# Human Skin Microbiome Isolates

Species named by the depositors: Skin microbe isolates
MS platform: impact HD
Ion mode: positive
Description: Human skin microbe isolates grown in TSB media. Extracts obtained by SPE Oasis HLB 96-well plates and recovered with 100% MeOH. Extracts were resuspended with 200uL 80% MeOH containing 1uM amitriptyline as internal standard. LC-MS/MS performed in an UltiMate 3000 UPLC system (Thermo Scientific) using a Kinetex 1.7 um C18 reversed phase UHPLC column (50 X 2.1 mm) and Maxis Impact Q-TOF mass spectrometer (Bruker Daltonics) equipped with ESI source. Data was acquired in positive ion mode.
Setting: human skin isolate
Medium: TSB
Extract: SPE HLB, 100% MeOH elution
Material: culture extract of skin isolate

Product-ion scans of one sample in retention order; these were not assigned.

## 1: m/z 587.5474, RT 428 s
MAJOR, > 20 % at m/z 587.547.
MODERATE, 5–20 % at m/z 519.259 / 520.262.
MINOR, ≤ 5 % at m/z 104.963 / 123.016 / 172.956 / 184.868 / 284.798 / 346.781 / 521.269 / 585.478 / 586.038.

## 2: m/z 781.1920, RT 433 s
MAJOR, > 20 % at m/z 781.190.
MINOR, ≤ 5 % at m/z 116.118 / 184.869 / 214.953 / 254.969 / 587.552.

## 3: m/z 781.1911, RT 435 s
MAJOR, > 20 % at m/z 781.189.
MINOR, ≤ 5 % at m/z 116.118 / 158.943 / 172.959 / 184.870 / 214.949 / 216.902 / 240.952 / 249.096 / 299.048 / 355.058 / 356.061 / 357.064 / 361.021.

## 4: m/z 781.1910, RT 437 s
MAJOR, > 20 % at m/z 781.191.
MODERATE, 5–20 % at m/z 116.117.
MINOR, ≤ 5 % at m/z 122.072 / 184.867 / 240.951 / 355.060 / 356.062 / 587.540.

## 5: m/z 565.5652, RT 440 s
MAJOR, > 20 % at m/z 282.268 / 310.299 / 311.304.
MODERATE, 5–20 % at m/z 104.964 / 184.867 / 281.283 / 283.271 / 299.296 / 309.314 / 327.326 / 563.380.
MINOR, ≤ 5 % at m/z 186.977 / 300.292 / 328.324.

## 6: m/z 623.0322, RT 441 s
MAJOR, > 20 % at m/z 393.965 / 455.983 / 475.993 / 477.987 / 540.003 / 558.017 / 623.030.
MODERATE, 5–20 % at m/z 289.933 / 331.941 / 351.953 / 353.951 / 413.973 / 415.965 / 457.981.

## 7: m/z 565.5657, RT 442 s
MAJOR, > 20 % at m/z 281.282 / 282.267 / 299.294 / 310.302 / 311.301 / 327.324.
MODERATE, 5–20 % at m/z 104.964 / 172.959 / 184.870 / 283.269 / 284.806 / 309.315 / 328.329 / 563.366.

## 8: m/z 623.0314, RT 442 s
MAJOR, > 20 % at m/z 393.964 / 455.980 / 475.988 / 477.987 / 540.004 / 558.020 / 623.031.
MODERATE, 5–20 % at m/z 287.936 / 290.917 / 331.943 / 351.950 / 413.974 / 415.964 / 541.006.

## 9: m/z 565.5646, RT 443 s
MAJOR, > 20 % at m/z 282.269 / 283.270 / 299.295 / 310.299.
MODERATE, 5–20 % at m/z 104.966 / 158.943 / 172.958 / 184.870 / 281.284 / 309.317 / 311.304 / 327.328.
MINOR, ≤ 5 % at m/z 300.298 / 328.332.

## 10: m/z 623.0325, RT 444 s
MAJOR, > 20 % at m/z 393.962 / 455.983 / 475.990 / 477.984 / 540.005 / 558.015 / 623.031.
MODERATE, 5–20 % at m/z 204.956 / 289.929 / 331.943 / 351.955 / 413.971 / 415.965 / 541.005.

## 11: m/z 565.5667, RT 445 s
MAJOR, > 20 % at m/z 282.267 / 299.294 / 310.300 / 311.301.
MODERATE, 5–20 % at m/z 90.948 / 104.965 / 172.958 / 184.869 / 281.286 / 283.269 / 284.263 / 309.316 / 327.324 / 563.366.

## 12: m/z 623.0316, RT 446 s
MAJOR, > 20 % at m/z 393.964 / 477.985 / 540.003 / 558.016 / 623.032.
MODERATE, 5–20 % at m/z 184.869 / 331.944 / 351.952 / 373.957 / 413.972 / 415.966 / 455.985 / 475.986 / 541.007.

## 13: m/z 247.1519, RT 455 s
MAJOR, > 20 % at m/z 124.061 / 148.064.
MODERATE, 5–20 % at m/z 107.033 / 125.062 / 165.092.
MINOR, ≤ 5 % at m/z 83.029.

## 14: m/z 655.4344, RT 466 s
MAJOR, > 20 % at m/z 445.271 / 460.290 / 461.297 / 519.258 / 520.258 / 655.435.
MODERATE, 5–20 % at m/z 172.958 / 214.948 / 254.967 / 446.271 / 462.298 / 495.260 / 551.327 / 587.546.

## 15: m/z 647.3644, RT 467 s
MAJOR, > 20 % at m/z 647.363.
MINOR, ≤ 5 % at m/z 90.947 / 104.966 / 158.939 / 172.956 / 209.929 / 226.937 / 240.954 / 254.968 / 495.260 / 499.380 / 608.419 / 609.425 / 645.558.

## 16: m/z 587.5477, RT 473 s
MAJOR, > 20 % at m/z 519.258 / 520.261 / 587.547.
MINOR, ≤ 5 % at m/z 104.965 / 158.943 / 172.959 / 184.871 / 214.951 / 240.948 / 437.188 / 521.267 / 530.378 / 585.453 / 585.527.

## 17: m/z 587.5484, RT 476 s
MAJOR, > 20 % at m/z 519.257 / 587.548.
MODERATE, 5–20 % at m/z 520.264 / 585.448.
MINOR, ≤ 5 % at m/z 90.945 / 104.964 / 158.942 / 172.958 / 184.872 / 196.974 / 226.935 / 521.267 / 585.528.

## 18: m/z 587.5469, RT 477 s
MAJOR, > 20 % at m/z 519.258 / 587.548.
MODERATE, 5–20 % at m/z 520.260 / 585.445.
MINOR, ≤ 5 % at m/z 90.947 / 104.965 / 172.958 / 186.974 / 521.262 / 585.528.

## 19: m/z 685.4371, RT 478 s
MAJOR, > 20 % at m/z 685.436.

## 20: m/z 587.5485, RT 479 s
MAJOR, > 20 % at m/z 519.259 / 587.546.
MODERATE, 5–20 % at m/z 520.263 / 585.444.
MINOR, ≤ 5 % at m/z 104.963 / 158.942 / 172.958 / 184.872 / 186.976 / 437.190 / 521.265 / 585.520.

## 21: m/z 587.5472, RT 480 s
MAJOR, > 20 % at m/z 519.259 / 587.548.
MODERATE, 5–20 % at m/z 520.264 / 585.449 / 585.530.
MINOR, ≤ 5 % at m/z 90.949 / 104.963 / 172.961 / 521.266 / 585.294.

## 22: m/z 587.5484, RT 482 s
MAJOR, > 20 % at m/z 519.260 / 587.548.
MODERATE, 5–20 % at m/z 520.263 / 585.450.
MINOR, ≤ 5 % at m/z 90.946 / 104.964 / 175.014 / 184.871 / 240.951 / 521.261 / 585.538.

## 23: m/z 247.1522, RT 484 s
MAJOR, > 20 % at m/z 124.061 / 148.063.
MODERATE, 5–20 % at m/z 107.033 / 165.092.
MINOR, ≤ 5 % at m/z 125.065.

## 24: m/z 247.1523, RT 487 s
MAJOR, > 20 % at m/z 124.062 / 148.064.
MODERATE, 5–20 % at m/z 107.033 / 165.093.
MINOR, ≤ 5 % at m/z 83.029.

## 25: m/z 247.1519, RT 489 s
MAJOR, > 20 % at m/z 124.062 / 148.064.
MODERATE, 5–20 % at m/z 107.032 / 125.064 / 165.092.
MINOR, ≤ 5 % at m/z 166.985.

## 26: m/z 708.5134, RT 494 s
MAJOR, > 20 % at m/z 495.263 / 551.327 / 552.328 / 607.389 / 608.395 / 663.454 / 664.457.
MODERATE, 5–20 % at m/z 439.195 / 496.267 / 497.269 / 553.336 / 609.399 / 665.466.
MINOR, ≤ 5 % at m/z 440.199.

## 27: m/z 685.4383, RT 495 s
MAJOR, > 20 % at m/z 685.438.

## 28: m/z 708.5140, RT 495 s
MAJOR, > 20 % at m/z 495.263 / 496.267 / 551.328 / 552.331 / 607.393 / 608.396 / 663.455 / 664.457.
MODERATE, 5–20 % at m/z 439.200 / 440.203 / 553.333 / 609.400 / 665.463.
MINOR, ≤ 5 % at m/z 497.269.

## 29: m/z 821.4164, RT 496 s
MAJOR, > 20 % at m/z 685.438 / 686.441.
MODERATE, 5–20 % at m/z 687.444.

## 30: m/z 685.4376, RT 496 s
MAJOR, > 20 % at m/z 685.437.

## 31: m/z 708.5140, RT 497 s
MAJOR, > 20 % at m/z 439.199 / 495.263 / 496.267 / 551.326 / 552.331 / 607.390 / 608.394 / 663.455 / 664.457.
MODERATE, 5–20 % at m/z 440.199 / 497.269 / 553.330 / 609.399 / 665.461.

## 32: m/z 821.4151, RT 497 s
MAJOR, > 20 % at m/z 685.437 / 686.440.
MODERATE, 5–20 % at m/z 687.443.

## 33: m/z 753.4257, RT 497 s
MAJOR, > 20 % at m/z 685.436 / 686.440.
MODERATE, 5–20 % at m/z 88.081 / 687.443.

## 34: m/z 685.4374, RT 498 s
MAJOR, > 20 % at m/z 685.437.

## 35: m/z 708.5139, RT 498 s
MAJOR, > 20 % at m/z 495.263 / 496.266 / 551.327 / 552.330 / 607.391 / 608.394 / 663.453 / 664.460.
MODERATE, 5–20 % at m/z 439.198 / 440.201 / 497.268 / 553.333 / 609.396 / 665.460.

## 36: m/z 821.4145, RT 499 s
MAJOR, > 20 % at m/z 685.437 / 686.440.
MODERATE, 5–20 % at m/z 687.444.

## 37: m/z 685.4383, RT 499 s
MAJOR, > 20 % at m/z 685.438.

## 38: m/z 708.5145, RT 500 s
MAJOR, > 20 % at m/z 439.199 / 495.263 / 496.268 / 551.327 / 552.331 / 607.392 / 608.395 / 663.456 / 664.458.
MODERATE, 5–20 % at m/z 553.334 / 609.398.
MINOR, ≤ 5 % at m/z 440.204 / 497.267 / 665.464.

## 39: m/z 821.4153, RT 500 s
MAJOR, > 20 % at m/z 685.437 / 686.442.
MODERATE, 5–20 % at m/z 687.444.

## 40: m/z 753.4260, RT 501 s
MAJOR, > 20 % at m/z 685.438 / 686.442.
MODERATE, 5–20 % at m/z 88.082 / 687.445.

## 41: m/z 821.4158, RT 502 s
MAJOR, > 20 % at m/z 685.438 / 686.441.
MODERATE, 5–20 % at m/z 687.446.

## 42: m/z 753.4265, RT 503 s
MAJOR, > 20 % at m/z 685.438 / 686.440.
MODERATE, 5–20 % at m/z 88.082 / 687.444.

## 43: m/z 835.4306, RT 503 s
MAJOR, > 20 % at m/z 685.438 / 686.440.
MODERATE, 5–20 % at m/z 687.445.

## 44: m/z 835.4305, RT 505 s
MAJOR, > 20 % at m/z 685.436 / 686.440.
MODERATE, 5–20 % at m/z 687.441.
MINOR, ≤ 5 % at m/z 173.058.

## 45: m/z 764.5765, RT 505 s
MAJOR, > 20 % at m/z 101.042 / 102.099 / 685.437 / 686.439.
MODERATE, 5–20 % at m/z 103.104 / 687.440.

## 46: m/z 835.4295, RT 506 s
MAJOR, > 20 % at m/z 685.436 / 686.440.
MODERATE, 5–20 % at m/z 687.444.

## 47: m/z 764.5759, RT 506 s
MAJOR, > 20 % at m/z 102.099 / 685.436 / 686.437.
MODERATE, 5–20 % at m/z 101.042 / 103.102 / 687.444.

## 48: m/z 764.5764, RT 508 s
MAJOR, > 20 % at m/z 102.099 / 685.435 / 686.441.
MODERATE, 5–20 % at m/z 101.042.
MINOR, ≤ 5 % at m/z 103.102 / 687.442.

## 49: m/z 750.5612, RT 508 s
MAJOR, > 20 % at m/z 685.436 / 686.441.
MODERATE, 5–20 % at m/z 88.082.
MINOR, ≤ 5 % at m/z 687.443.

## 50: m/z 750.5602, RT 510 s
MAJOR, > 20 % at m/z 685.436 / 686.440.
MODERATE, 5–20 % at m/z 88.082 / 687.443.

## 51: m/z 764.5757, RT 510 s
MAJOR, > 20 % at m/z 101.042 / 102.099 / 685.436 / 686.441.
MODERATE, 5–20 % at m/z 103.103.
MINOR, ≤ 5 % at m/z 172.960 / 240.952 / 687.445.

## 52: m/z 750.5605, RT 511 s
MAJOR, > 20 % at m/z 685.437 / 686.439.
MODERATE, 5–20 % at m/z 88.082 / 687.437.

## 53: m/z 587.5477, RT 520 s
MAJOR, > 20 % at m/z 519.257 / 587.548.
MODERATE, 5–20 % at m/z 520.261 / 585.530.
MINOR, ≤ 5 % at m/z 90.949 / 134.982 / 172.957 / 217.064 / 281.281 / 282.276 / 437.185 / 521.256 / 521.308 / 585.455.

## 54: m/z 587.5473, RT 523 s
MAJOR, > 20 % at m/z 519.260 / 520.262 / 587.548.
MODERATE, 5–20 % at m/z 585.533.
MINOR, ≤ 5 % at m/z 104.964 / 158.943 / 172.959 / 175.012 / 240.950 / 343.213 / 521.262.

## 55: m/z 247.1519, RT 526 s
MAJOR, > 20 % at m/z 124.061 / 148.065.
MODERATE, 5–20 % at m/z 83.028 / 107.032 / 125.064 / 165.093.

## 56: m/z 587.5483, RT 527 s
MAJOR, > 20 % at m/z 519.259 / 520.261 / 585.531 / 587.548.
MINOR, ≤ 5 % at m/z 90.948 / 104.964 / 166.987 / 172.959 / 186.978 / 282.281 / 283.263 / 343.212 / 521.264 / 585.472.

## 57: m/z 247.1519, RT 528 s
MAJOR, > 20 % at m/z 124.061 / 148.064.
MODERATE, 5–20 % at m/z 83.029 / 107.033 / 165.091.
MINOR, ≤ 5 % at m/z 104.967 / 177.033.

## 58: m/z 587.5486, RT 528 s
MAJOR, > 20 % at m/z 519.258 / 585.532 / 587.548.
MODERATE, 5–20 % at m/z 520.263.
MINOR, ≤ 5 % at m/z 104.966 / 209.931 / 521.264 / 585.453.

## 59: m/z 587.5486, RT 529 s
MAJOR, > 20 % at m/z 519.259 / 585.531 / 587.549.
MODERATE, 5–20 % at m/z 520.263 / 521.262.
MINOR, ≤ 5 % at m/z 90.946 / 104.964 / 172.958 / 186.977.

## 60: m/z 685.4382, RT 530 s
MAJOR, > 20 % at m/z 685.438.

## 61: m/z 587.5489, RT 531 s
MAJOR, > 20 % at m/z 519.258 / 587.548.
MODERATE, 5–20 % at m/z 520.263 / 585.532.
MINOR, ≤ 5 % at m/z 104.964 / 172.959 / 186.975 / 521.270 / 585.332 / 585.456.

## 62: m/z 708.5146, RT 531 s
MAJOR, > 20 % at m/z 439.198 / 495.263 / 496.267 / 551.330 / 552.330 / 607.392 / 608.393 / 663.459 / 664.456.
MODERATE, 5–20 % at m/z 104.965 / 559.512 / 609.397 / 705.380 / 705.432.

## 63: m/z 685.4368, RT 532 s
MAJOR, > 20 % at m/z 685.436.

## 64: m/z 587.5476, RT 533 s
MAJOR, > 20 % at m/z 519.258 / 587.547.
MODERATE, 5–20 % at m/z 520.261 / 585.535.
MINOR, ≤ 5 % at m/z 104.964 / 158.941 / 172.959 / 186.975 / 209.925 / 521.267 / 585.439.

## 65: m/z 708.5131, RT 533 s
MAJOR, > 20 % at m/z 439.195 / 495.263 / 496.269 / 551.327 / 552.334 / 607.389 / 608.395 / 663.454 / 664.452.
MODERATE, 5–20 % at m/z 172.959 / 240.955 / 497.269 / 559.510 / 665.463.

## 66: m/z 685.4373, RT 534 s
MAJOR, > 20 % at m/z 685.437.

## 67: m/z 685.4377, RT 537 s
MAJOR, > 20 % at m/z 685.438.

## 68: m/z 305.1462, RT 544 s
MAJOR, > 20 % at m/z 305.146.
MODERATE, 5–20 % at m/z 90.947 / 104.964 / 172.959 / 303.132.
MINOR, ≤ 5 % at m/z 156.966 / 166.987.

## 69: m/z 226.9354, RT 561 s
MAJOR, > 20 % at m/z 90.948.
MODERATE, 5–20 % at m/z 107.033 / 124.060 / 148.065 / 149.060.
MINOR, ≤ 5 % at m/z 158.943.

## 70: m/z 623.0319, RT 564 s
MAJOR, > 20 % at m/z 393.964 / 475.991 / 477.985 / 540.004 / 558.016 / 623.032.
MODERATE, 5–20 % at m/z 289.929 / 331.944 / 351.949 / 413.971 / 415.964 / 455.983 / 457.977 / 541.008.

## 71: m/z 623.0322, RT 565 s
MAJOR, > 20 % at m/z 393.964 / 455.982 / 475.991 / 477.985 / 540.004 / 558.016 / 623.031.
MODERATE, 5–20 % at m/z 269.924 / 289.931 / 331.943 / 351.951 / 413.971 / 415.966 / 541.008.

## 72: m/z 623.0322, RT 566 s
MAJOR, > 20 % at m/z 393.964 / 455.983 / 475.990 / 477.985 / 540.004 / 558.014 / 623.032.
MODERATE, 5–20 % at m/z 289.931 / 290.915 / 331.944 / 351.952 / 413.970 / 415.967 / 541.007.

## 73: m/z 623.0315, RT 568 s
MAJOR, > 20 % at m/z 393.964 / 475.990 / 477.985 / 540.004 / 558.015 / 623.032.
MODERATE, 5–20 % at m/z 289.932 / 331.945 / 351.952 / 413.971 / 415.966 / 455.983 / 457.981 / 541.006.

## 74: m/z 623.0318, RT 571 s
MAJOR, > 20 % at m/z 475.989 / 477.985 / 540.004 / 558.015 / 623.032.
MODERATE, 5–20 % at m/z 289.931 / 331.945 / 351.950 / 393.964 / 413.970 / 415.966 / 455.983 / 457.979 / 541.008.

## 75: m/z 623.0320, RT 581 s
MAJOR, > 20 % at m/z 393.964 / 475.990 / 477.985 / 540.004 / 558.014 / 623.031.
MODERATE, 5–20 % at m/z 289.931 / 331.944 / 351.952 / 413.971 / 415.966 / 455.983 / 457.979 / 541.006.

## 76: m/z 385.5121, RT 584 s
MAJOR, > 20 % at m/z 130.976 / 148.988 / 164.963 / 191.004 / 301.031 / 319.040 / 321.039.
MODERATE, 5–20 % at m/z 116.937 / 166.962 / 167.004 / 176.987 / 320.043 / 331.947 / 343.086.

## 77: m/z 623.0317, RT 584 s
MAJOR, > 20 % at m/z 393.964 / 455.983 / 475.989 / 477.985 / 540.003 / 558.015 / 623.031.
MODERATE, 5–20 % at m/z 289.931 / 331.945 / 351.951 / 413.970 / 415.966 / 457.978 / 541.006.

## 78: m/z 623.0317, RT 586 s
MAJOR, > 20 % at m/z 393.964 / 455.982 / 475.990 / 477.985 / 540.004 / 558.015 / 623.032.
MODERATE, 5–20 % at m/z 289.932 / 331.944 / 351.951 / 413.970 / 415.966 / 457.979 / 541.007.

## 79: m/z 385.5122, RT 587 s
MAJOR, > 20 % at m/z 130.977 / 148.989 / 164.963 / 191.002 / 319.040 / 321.036 / 337.049.
MODERATE, 5–20 % at m/z 166.965 / 174.958 / 176.985 / 301.026 / 303.026 / 320.038 / 331.942.

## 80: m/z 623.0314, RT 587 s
MAJOR, > 20 % at m/z 393.964 / 455.982 / 475.990 / 477.985 / 540.004 / 558.014 / 623.031.
MODERATE, 5–20 % at m/z 289.931 / 331.944 / 351.950 / 413.971 / 415.966 / 457.978 / 541.007.

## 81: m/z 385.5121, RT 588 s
MAJOR, > 20 % at m/z 116.938 / 130.977 / 164.964 / 176.985 / 319.039 / 321.037.
MODERATE, 5–20 % at m/z 148.987 / 167.003 / 191.005 / 194.998 / 205.952 / 320.043 / 337.049 / 343.085.

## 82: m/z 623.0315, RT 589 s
MAJOR, > 20 % at m/z 393.964 / 455.983 / 475.990 / 477.985 / 540.004 / 558.014 / 623.031.
MODERATE, 5–20 % at m/z 289.931 / 331.943 / 351.951 / 413.971 / 415.966 / 457.978 / 541.006.

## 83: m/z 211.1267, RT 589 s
MAJOR, > 20 % at m/z 70.032 / 86.067 / 98.032 / 114.065 / 138.104 / 154.051 / 183.129 / 211.126.
MODERATE, 5–20 % at m/z 90.873 / 92.991 / 122.999 / 130.976 / 148.989 / 150.913.

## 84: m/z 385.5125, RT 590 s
MAJOR, > 20 % at m/z 130.977 / 164.963 / 191.005 / 301.029 / 319.041 / 321.035 / 343.081.
MODERATE, 5–20 % at m/z 116.935 / 148.986 / 166.960 / 186.928 / 303.028 / 320.041 / 339.048.

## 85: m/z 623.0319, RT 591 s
MAJOR, > 20 % at m/z 393.964 / 455.982 / 475.989 / 477.986 / 540.004 / 558.015 / 623.031.
MODERATE, 5–20 % at m/z 289.932 / 331.944 / 351.951 / 413.970 / 415.966 / 457.977 / 541.007.

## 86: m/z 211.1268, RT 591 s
MAJOR, > 20 % at m/z 70.031 / 86.066 / 98.031 / 114.065 / 138.103 / 154.052 / 183.130 / 211.127.
MODERATE, 5–20 % at m/z 72.012 / 122.998 / 150.912 / 153.043 / 166.102 / 197.111.

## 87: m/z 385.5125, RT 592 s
MAJOR, > 20 % at m/z 130.977 / 164.965 / 191.004 / 301.026 / 319.040 / 321.041 / 343.086.
MODERATE, 5–20 % at m/z 116.938 / 146.951 / 148.989 / 150.983 / 312.996 / 320.042 / 337.055.

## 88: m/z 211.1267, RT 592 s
MAJOR, > 20 % at m/z 70.032 / 72.012 / 86.066 / 98.031 / 114.064 / 138.104 / 153.042 / 154.052 / 183.130 / 211.126.
MODERATE, 5–20 % at m/z 112.000 / 122.997 / 155.132 / 168.927.

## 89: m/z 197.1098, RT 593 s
MAJOR, > 20 % at m/z 70.925 / 72.905 / 98.947 / 124.993 / 132.934 / 142.930 / 150.946 / 154.051.
MODERATE, 5–20 % at m/z 70.032 / 90.917 / 98.031 / 114.922 / 155.952 / 197.111.

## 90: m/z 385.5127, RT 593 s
MAJOR, > 20 % at m/z 130.976 / 148.988 / 164.963 / 319.041 / 320.044 / 321.040 / 343.086.
MODERATE, 5–20 % at m/z 146.950 / 176.984 / 191.000 / 283.061 / 288.954 / 325.075 / 337.051.

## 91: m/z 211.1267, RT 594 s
MAJOR, > 20 % at m/z 70.032 / 86.066 / 98.031 / 114.065 / 138.104 / 153.042 / 154.051 / 183.128 / 211.127.
MODERATE, 5–20 % at m/z 72.012 / 122.998 / 127.059 / 130.977 / 164.962.

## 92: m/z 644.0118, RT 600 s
MAJOR, > 20 % at m/z 644.010.
MODERATE, 5–20 % at m/z 622.035.
MINOR, ≤ 5 % at m/z 602.014.
